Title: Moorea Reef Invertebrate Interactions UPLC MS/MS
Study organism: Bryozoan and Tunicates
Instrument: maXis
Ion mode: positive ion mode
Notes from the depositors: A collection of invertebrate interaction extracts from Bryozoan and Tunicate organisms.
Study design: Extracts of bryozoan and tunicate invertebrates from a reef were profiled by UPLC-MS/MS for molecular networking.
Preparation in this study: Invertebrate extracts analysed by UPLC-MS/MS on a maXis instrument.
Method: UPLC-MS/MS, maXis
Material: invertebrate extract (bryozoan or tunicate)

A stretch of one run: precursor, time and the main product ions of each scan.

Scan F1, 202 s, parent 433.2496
peakList <- data.frame(m_z = c(373.208, 372.862, 357.109, 352.908, 313.064, 301.113, 296.191, 284.171, 280.911, 270.067, 246.121, 241.021, 237.138, 218.084, 182.855, 143.116, 136.037, 120.078, 118.086, 116.069, 103.051, 102.054),
  intensity = c(373, 381, 365, 413, 405, 381, 357, 492, 373, 381, 381, 365, 397, 397, 492, 675, 405, 1000, 357, 405, 365, 381))

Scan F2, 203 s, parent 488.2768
peakList <- data.frame(m_z = c(446.863, 445.227, 432.867, 415.982, 398.264, 381.174, 349.658, 326.149, 320.890, 295.145, 251.101, 243.142, 214.163, 201.123, 200.141, 197.133, 189.077, 173.125, 171.114, 148.041, 140.083, 129.117),
  intensity = c(527, 427, 409, 555, 491, 409, 427, 409, 400, 400, 418, 409, 545, 1000, 563, 446, 473, 400, 473, 509, 491, 418))

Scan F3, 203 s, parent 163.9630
peakList <- data.frame(m_z = c(158.988, 148.017, 144.984, 144.058, 142.981, 139.084, 138.033, 134.975, 134.941, 133.980, 133.013, 124.973, 121.088, 120.081, 120.019, 111.958, 106.964, 106.076, 105.068, 102.010, 97.995, 97.957),
  intensity = c(583, 602, 456, 243, 340, 359, 427, 466, 262, 456, 398, 485, 388, 330, 543, 359, 311, 398, 1000, 359, 214, 447))

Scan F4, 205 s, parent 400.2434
peakList <- data.frame(m_z = c(392.746, 388.662, 373.204, 356.662, 340.712, 335.107, 329.079, 323.668, 315.932, 298.187, 292.353, 288.840, 263.085, 260.199, 187.098, 185.189, 185.164, 185.093, 173.130, 167.089, 134.045, 128.069),
  intensity = c(723, 754, 785, 785, 738, 1000, 738, 800, 984, 769, 846, 877, 815, 708, 785, 754, 708, 723, 800, 954, 861, 877))

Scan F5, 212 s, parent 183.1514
peakList <- data.frame(m_z = c(174.983, 172.932, 167.017, 156.978, 154.962, 143.956, 142.989, 137.909, 135.021, 134.975, 134.939, 133.979, 124.972, 120.954, 116.933, 115.971, 110.969, 106.958, 100.930, 99.108, 97.971, 97.957),
  intensity = c(264, 277, 335, 264, 329, 361, 400, 258, 258, 516, 471, 1000, 381, 793, 439, 419, 342, 258, 581, 310, 342, 329))

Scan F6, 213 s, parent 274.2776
peakList <- data.frame(m_z = c(260.983, 256.259, 252.963, 250.018, 234.948, 230.797, 216.937, 211.910, 198.933, 189.093, 188.924, 181.076, 169.067, 165.026, 152.950, 139.925, 139.051, 136.930, 134.936, 116.933, 102.111, 76.988),
  intensity = c(344, 406, 375, 445, 602, 430, 383, 430, 1000, 328, 336, 344, 359, 367, 375, 336, 430, 422, 391, 320, 375, 367))

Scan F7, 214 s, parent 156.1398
peakList <- data.frame(m_z = c(151.035, 142.988, 138.951, 134.939, 133.980, 127.049, 125.975, 124.974, 120.952, 118.963, 116.930, 116.879, 105.996, 48.037),
  intensity = c(500, 560, 440, 700, 1000, 530, 360, 870, 470, 560, 450, 360, 240, 470))

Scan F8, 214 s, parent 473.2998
peakList <- data.frame(m_z = c(424.286, 383.861, 382.285, 367.177, 366.850, 360.379, 341.810, 334.896, 331.233, 327.191, 278.151, 270.185, 241.058, 235.151, 230.181, 217.078, 205.134, 173.099, 152.081, 129.105, 127.087, 112.990),
  intensity = c(476, 543, 438, 409, 409, 457, 514, 476, 457, 409, 400, 457, 438, 438, 467, 467, 514, 448, 552, 543, 1000, 505))

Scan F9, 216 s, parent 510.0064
peakList <- data.frame(m_z = c(422.857, 418.203, 411.874, 378.254, 335.860, 321.129, 284.194, 262.817, 261.175, 258.172, 235.104, 213.119, 199.177, 183.156, 171.110, 169.934, 169.126, 145.072, 138.105, 136.074, 129.107, 116.072),
  intensity = c(561, 615, 703, 561, 539, 527, 813, 571, 593, 517, 571, 539, 593, 505, 1000, 626, 539, 494, 626, 505, 659, 670))

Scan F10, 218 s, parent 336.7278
peakList <- data.frame(m_z = c(331.208, 327.218, 324.194, 314.932, 309.866, 299.216, 294.939, 286.078, 273.257, 273.138, 267.166, 240.950, 233.144, 227.092, 220.180, 215.136, 207.148, 205.132, 188.050, 137.109, 132.103, 115.107),
  intensity = c(516, 516, 452, 559, 570, 893, 516, 602, 548, 570, 430, 484, 1000, 591, 602, 602, 484, 484, 581, 527, 538, 441))

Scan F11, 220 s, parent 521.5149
peakList <- data.frame(m_z = c(503.802, 498.505, 492.663, 490.000, 480.811, 463.293, 455.233, 453.114, 451.992, 448.191, 434.386, 429.195, 428.956, 428.215, 427.861, 388.681, 329.227, 300.161, 240.195, 186.121, 148.060, 119.052),
  intensity = c(628, 628, 700, 614, 657, 814, 628, 700, 628, 857, 1000, 671, 657, 700, 714, 657, 743, 686, 771, 657, 671, 729))

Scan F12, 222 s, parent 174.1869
peakList <- data.frame(m_z = c(170.964, 168.966, 156.962, 150.952, 145.084, 144.080, 140.957, 139.951, 138.961, 136.939, 134.942, 133.981, 124.968, 122.951, 120.956, 118.928, 116.982, 115.967, 112.990, 106.991, 99.086, 88.982),
  intensity = c(676, 500, 1000, 274, 490, 235, 804, 353, 726, 265, 539, 431, 441, 539, 921, 441, 333, 569, 441, 333, 167, 402))
